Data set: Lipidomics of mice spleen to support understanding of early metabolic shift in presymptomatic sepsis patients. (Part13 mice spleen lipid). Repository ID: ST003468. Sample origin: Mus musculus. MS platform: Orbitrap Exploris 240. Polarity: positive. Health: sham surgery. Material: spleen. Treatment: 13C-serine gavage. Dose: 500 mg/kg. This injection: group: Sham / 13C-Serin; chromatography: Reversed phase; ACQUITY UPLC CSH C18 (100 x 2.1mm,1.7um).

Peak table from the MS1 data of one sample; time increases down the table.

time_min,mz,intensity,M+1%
13.14,496.421,3.4e5,-
13.14,600.469,3.2e5,-
13.14,966.317,3.1e5,-
13.15,824.652,3.0e6,70
13.15,708.512,1.2e6,-
13.15,1311.251,9.6e5,100
13.15,1199.220,6.8e5,-
13.16,1191.316,2.0e6,-
13.16,1254.282,1.2e6,-
13.17,797.585,1.7e6,-
13.17,890.660,1.6e6,-
13.17,759.564,1.6e6,-
13.17,750.557,9.9e5,-
13.17,836.617,8.3e5,-
13.19,268.978,4.0e6,-
13.19,1037.271,3.6e6,-
13.19,1073.505,3.5e6,-
13.19,285.010,3.4e6,-
13.19,356.070,2.3e6,-
13.19,227.449,1.5e6,-
13.19,268.072,1.5e6,-
13.19,415.037,1.5e6,-
13.19,371.101,1.4e6,-
13.19,803.590,1.4e6,-
13.19,268.323,1.3e6,-
13.19,721.201,1.3e6,-
13.19,728.535,1.2e6,-
13.19,843.617,9.8e5,-
13.19,227.022,8.1e5,-
13.19,799.592,7.9e5,-
13.19,781.576,7.7e5,-
13.20,1075.429,3.7e6,-
13.20,1073.114,3.0e6,-
13.20,429.089,2.6e6,-
13.20,778.575,2.6e6,64
13.20,308.026,2.3e6,-
13.20,268.082,2.2e6,-
13.20,840.649,2.2e6,60
13.20,1057.285,2.1e6,-
13.20,1086.323,1.8e6,81
13.20,360.363,1.8e6,-
13.20,445.120,1.6e6,-
13.20,268.331,1.6e6,-
13.20,991.188,1.6e6,-
13.20,789.079,1.5e6,155
13.20,225.043,1.5e6,-
13.20,268.581,1.4e6,-
13.20,745.548,1.3e6,-
13.20,791.080,1.2e6,-
13.20,268.830,1.2e6,-
13.20,756.636,1.2e6,-
13.20,389.397,1.2e6,-
13.20,740.216,9.9e5,103
13.20,792.585,9.3e5,-
13.20,776.073,8.7e5,-
13.21,810.845,2.2e6,-
13.21,1192.316,1.9e6,-
13.21,1190.316,1.8e6,-
13.21,825.355,1.4e6,-
13.22,1026.284,3.8e6,-
13.22,821.604,1.3e6,-
13.22,754.575,1.3e6,-
13.22,774.195,1.3e6,-
13.22,768.553,1.2e6,-
13.22,769.559,9.8e5,-
13.22,792.333,9.4e5,-
13.22,438.379,6.8e5,-
13.23,1058.255,3.0e6,-
13.23,1006.168,1.5e6,-
13.23,1005.167,1.1e6,-
13.23,832.612,7.8e5,-
13.23,812.598,7.1e5,-
13.24,1059.256,3.7e6,88
13.24,624.237,3.4e6,57
13.24,876.305,2.2e6,73
13.24,850.669,1.8e6,53
13.24,834.613,1.3e6,-
13.24,892.663,1.2e6,-
13.24,807.094,9.9e5,-
13.24,814.476,8.8e5,-
13.24,845.119,8.2e5,-
13.24,788.833,8.1e5,-
13.24,743.547,7.9e5,-
13.24,830.607,7.9e5,-
13.24,773.587,7.2e5,-
13.24,832.487,6.5e5,-
13.24,859.630,5.6e5,-
13.24,820.602,5.2e5,-
13.24,840.118,5.2e5,-
13.24,540.447,4.9e5,-
13.24,1010.324,4.9e5,-
13.25,834.257,2.2e6,77
13.25,808.970,1.2e6,-
13.25,730.539,7.9e5,-
13.25,799.838,7.7e5,-
13.25,808.594,6.6e5,-
13.25,759.896,6.5e5,-
13.25,526.431,5.6e5,-
13.25,847.122,5.4e5,-
13.25,992.736,4.6e5,-
13.25,841.368,4.3e5,-
13.26,618.582,9.9e5,-
13.26,766.235,9.6e5,183
13.26,723.532,8.6e5,-
13.26,1161.233,8.1e5,-
13.26,808.845,8.0e5,-
13.26,827.235,7.8e5,-
13.26,834.365,7.6e5,-
13.26,774.567,7.5e5,-
13.26,1337.866,7.3e5,-
13.26,1125.833,6.6e5,-
13.26,830.858,6.4e5,-
13.26,783.574,6.3e5,-
13.26,821.852,5.9e5,-
13.26,1105.173,5.5e5,-
13.26,806.846,4.2e5,-
13.26,751.664,4.2e5,-
13.26,570.458,4.2e5,-
13.26,771.125,3.2e5,-
13.27,780.591,3.0e6,-
13.27,796.088,8.4e5,131
13.27,828.859,8.1e5,-
13.27,805.593,7.8e5,-
13.27,746.607,7.3e5,-
13.27,828.608,7.2e5,-
13.27,823.356,6.7e5,-
13.27,763.564,6.1e5,-
13.27,772.903,6.0e5,-
13.27,836.114,5.8e5,-
13.27,783.453,5.8e5,-
13.27,823.106,5.6e5,-
13.27,772.788,5.3e5,-
13.27,803.093,5.3e5,-
13.27,776.013,5.0e5,-
13.27,1140.593,5.0e5,-
13.27,763.119,4.8e5,-
13.27,804.971,4.6e5,-
13.27,848.619,4.6e5,-
13.27,756.670,4.4e5,-
13.28,773.654,3.1e6,48
13.28,1296.344,1.3e6,120
13.28,696.651,8.8e5,-
13.28,823.480,7.6e5,-
13.28,751.556,7.2e5,-
13.28,767.899,7.1e5,-
13.28,818.100,6.8e5,-
13.28,830.732,5.8e5,-
13.28,777.828,5.5e5,-
13.28,812.722,5.4e5,-
13.28,852.625,5.1e5,-
13.28,817.852,4.8e5,-
13.30,825.106,7.4e5,-
13.30,798.592,7.3e5,-
13.30,837.865,7.3e5,-
13.30,817.977,7.1e5,-
13.30,748.552,5.8e5,-
13.30,817.725,5.3e5,-
13.30,927.689,4.8e5,-
13.30,869.138,4.4e5,-
13.30,784.020,4.1e5,-
13.30,839.494,3.9e5,-
13.30,787.359,3.5e5,-
13.31,989.239,3.9e6,-
13.31,813.684,2.9e6,57
13.31,776.617,1.7e6,40
13.31,822.602,1.1e6,-
13.31,1222.325,9.7e5,113
13.31,837.617,9.3e5,-
13.31,779.129,7.2e5,-
13.31,824.982,6.4e5,-
13.31,788.692,6.1e5,-
13.31,775.573,5.9e5,-
13.31,788.915,5.9e5,-
13.31,1154.853,4.9e5,-
13.31,850.747,4.5e5,-
13.31,764.675,4.4e5,-
13.31,795.474,4.3e5,-
13.31,782.243,4.2e5,128
13.31,927.489,3.7e5,-
13.32,808.667,3.2e6,56
13.32,830.650,2.8e6,58
13.32,788.578,1.0e6,-
13.32,777.575,9.4e5,-
13.32,801.590,8.9e5,-
13.32,846.625,8.7e5,-
13.32,769.345,7.4e5,-
13.32,826.731,6.8e5,-
13.32,811.486,6.4e5,-
13.32,843.499,5.5e5,-
13.32,806.717,5.3e5,-
13.32,879.647,5.2e5,-
13.32,782.355,5.1e5,-
13.32,793.583,5.1e5,-
13.32,795.589,5.0e5,-
13.32,801.216,4.9e5,114
13.32,779.455,4.5e5,-
13.32,771.013,4.3e5,-
13.32,743.658,4.2e5,-
13.32,775.792,4.1e5,-
13.32,881.649,4.0e5,-
13.32,769.124,3.9e5,-
13.32,792.336,3.5e5,-
13.33,824.653,2.2e6,52
13.33,709.515,9.1e5,-
13.33,1224.248,7.1e5,-
13.33,795.257,7.1e5,-
13.33,874.672,6.6e5,-
13.33,824.609,6.4e5,-
13.33,1169.364,5.5e5,-
13.33,1183.874,5.0e5,-
13.33,806.478,4.8e5,-
13.33,859.755,4.6e5,-
13.33,821.231,4.6e5,-
13.33,766.009,4.4e5,-
13.33,848.504,4.1e5,-
13.33,888.653,4.0e5,-
13.34,795.364,4.9e5,-
13.34,850.499,4.7e5,-
13.34,766.121,4.7e5,-
13.34,870.638,4.6e5,-
13.34,805.267,4.3e5,-
13.35,610.540,2.1e6,40
13.35,644.598,1.2e6,46
13.35,626.514,8.3e5,-
13.35,982.258,8.2e5,83
13.35,819.604,7.9e5,-
13.35,950.705,7.1e5,-
13.35,666.580,6.5e5,-
13.35,804.929,6.0e5,-
13.35,835.992,5.8e5,-
13.35,793.806,5.6e5,-
13.35,808.041,5.2e5,-
13.35,1212.894,4.7e5,-
13.35,783.080,4.1e5,-
13.35,1310.252,4.0e5,-
13.35,1140.342,3.4e5,-
13.36,605.585,1.2e6,40
13.36,833.609,7.3e5,-
13.36,974.124,7.2e5,-
13.36,791.585,5.5e5,-
13.36,570.548,5.3e5,-
13.36,798.366,4.9e5,-
13.36,852.253,4.9e5,-
13.36,884.713,4.7e5,86
13.36,869.643,4.5e5,-
13.36,807.929,4.4e5,-
13.36,837.739,4.2e5,-
13.36,962.715,3.8e5,-
13.37,565.567,1.6e6,41
13.37,892.298,1.5e6,82
13.37,965.303,9.7e5,-
13.37,824.279,9.0e5,-
13.37,936.269,8.5e5,80
13.37,964.301,7.7e5,-
13.37,817.604,6.3e5,-
13.37,950.285,5.5e5,-
13.37,839.367,4.8e5,-
13.37,778.911,4.8e5,-
13.37,801.472,4.8e5,-
13.37,610.625,4.6e5,-
13.37,952.289,4.4e5,-
13.37,985.934,4.2e5,-
13.37,786.802,3.9e5,-
13.37,786.915,3.8e5,-
13.38,638.656,1.4e6,45
13.38,1029.177,1.0e6,75
13.38,828.651,9.1e5,66
13.38,1222.251,5.4e5,115
13.38,1311.252,4.7e5,115
13.38,777.238,4.4e5,-
13.38,1254.190,4.3e5,123
13.38,1225.247,4.1e5,-
13.38,813.042,3.6e5,-
13.38,784.579,3.6e5,-
13.39,802.632,2.2e6,58
13.39,1133.275,9.0e5,-
13.39,1132.275,6.5e5,-
13.39,973.926,6.3e5,-
13.39,904.673,6.3e5,-
13.39,1166.282,6.0e5,67
13.39,844.644,5.4e5,-
13.39,1020.356,4.8e5,-
13.39,985.530,4.3e5,-
13.39,997.341,4.2e5,-
13.39,997.142,3.2e5,-
13.39,772.622,3.2e5,-
13.39,1241.918,3.1e5,-
13.40,759.223,3.3e6,75
13.40,1050.152,2.5e6,-
13.40,1067.132,1.8e6,65
13.40,1065.133,1.6e6,103
13.40,1162.285,1.5e6,101
13.40,770.604,6.0e5,-
13.40,848.655,5.6e5,-
13.40,1008.948,4.1e5,-
13.40,804.489,4.1e5,-
13.40,1099.219,3.1e5,-
13.40,841.652,3.0e5,-
13.42,1051.154,2.8e6,66
13.42,804.591,2.8e6,46
13.42,799.669,2.7e6,53
13.42,1194.314,2.7e6,50
13.42,1049.154,1.9e6,-
13.42,802.572,1.7e6,57
13.42,1027.180,1.1e6,82
13.42,937.125,7.6e5,-
13.42,938.126,7.3e5,81
13.42,811.603,7.1e5,-
13.42,1032.168,6.4e5,-
13.42,824.555,5.6e5,72
13.42,794.314,5.1e5,-
13.42,1270.939,4.9e5,-
13.42,1071.217,4.8e5,-
13.42,1020.558,4.5e5,-
13.42,701.410,4.3e5,-
13.42,853.636,3.9e5,-
13.42,665.460,3.7e5,-
13.42,826.570,3.7e5,-
13.42,1181.294,3.6e5,-
13.42,1256.678,3.2e5,-
13.42,862.977,3.2e5,163
13.43,800.268,1.2e6,78
13.43,1020.759,4.7e5,-
13.43,1031.965,3.8e5,-
13.43,831.609,3.7e5,-
13.43,371.241,3.2e5,-
13.44,644.562,2.8e6,46
13.44,649.517,2.6e6,49
13.44,665.492,1.5e6,50
13.44,817.192,1.2e6,-
13.44,627.535,1.2e6,49
13.44,670.223,1.0e6,-
13.44,681.484,1.0e6,-
13.44,1255.281,9.2e5,-
13.44,671.224,8.3e5,59
13.44,819.193,7.6e5,46
13.44,1043.774,5.6e5,-
13.44,1008.746,4.1e5,-
13.44,1285.450,4.0e5,-
13.44,953.305,3.9e5,96
13.44,1148.312,3.7e5,101
13.44,468.390,3.4e5,-
13.44,1043.975,3.3e5,-
13.45,866.664,3.4e6,53
13.45,970.296,1.2e6,60
13.45,891.211,4.1e5,-
13.45,1043.574,4.0e5,-
13.45,892.215,3.8e5,-
13.45,888.647,3.7e5,-
13.45,1055.184,3.2e5,-
13.45,872.651,3.0e5,-
13.46,1134.787,6.5e5,60
13.46,767.147,4.8e5,-
13.46,801.161,3.7e5,-
13.46,1270.238,3.5e5,-
13.46,783.874,3.3e5,-
13.47,728.265,4.1e5,-
13.47,1344.239,3.9e5,-
13.47,1210.272,3.8e5,-
13.47,852.266,3.2e5,-
13.47,784.017,3.1e5,-
13.48,670.577,1.6e6,46
13.48,675.534,8.7e5,43
13.48,718.611,7.5e5,47
13.48,691.507,6.8e5,-
13.48,653.551,6.1e5,-
13.48,1078.603,3.9e5,-
13.48,1066.991,3.6e5,-
13.48,921.351,3.6e5,-
13.48,911.514,3.2e5,-
13.48,1090.208,3.0e5,-
13.48,724.536,3.0e5,-
13.49,1165.282,1.1e6,-
13.49,622.614,9.5e5,48
13.49,877.160,9.4e5,-
13.49,1025.262,6.6e5,-
13.49,1010.250,6.5e5,-
13.49,1148.254,5.7e5,-
13.49,985.342,4.1e5,-
13.49,580.567,3.8e5,-
13.50,1118.223,2.0e6,103
13.50,1176.292,1.6e6,110
13.50,1085.346,1.3e6,78
13.50,1084.345,1.2e6,-
13.50,1011.251,1.1e6,-
13.50,1175.284,1.0e6,-
13.50,878.161,8.8e5,-
13.50,1141.200,8.2e5,81
13.50,1174.286,7.3e5,-
13.50,1140.211,6.9e5,-
13.50,880.160,5.0e5,-
13.50,684.203,4.2e5,-
13.50,950.710,3.4e5,-
13.50,1161.266,3.1e5,-
13.51,849.273,1.7e6,-
13.51,1155.183,6.3e5,97
13.51,288.922,4.9e5,-
13.51,1125.234,4.3e5,-
13.51,1159.858,4.0e5,-
13.51,1402.299,3.8e5,-
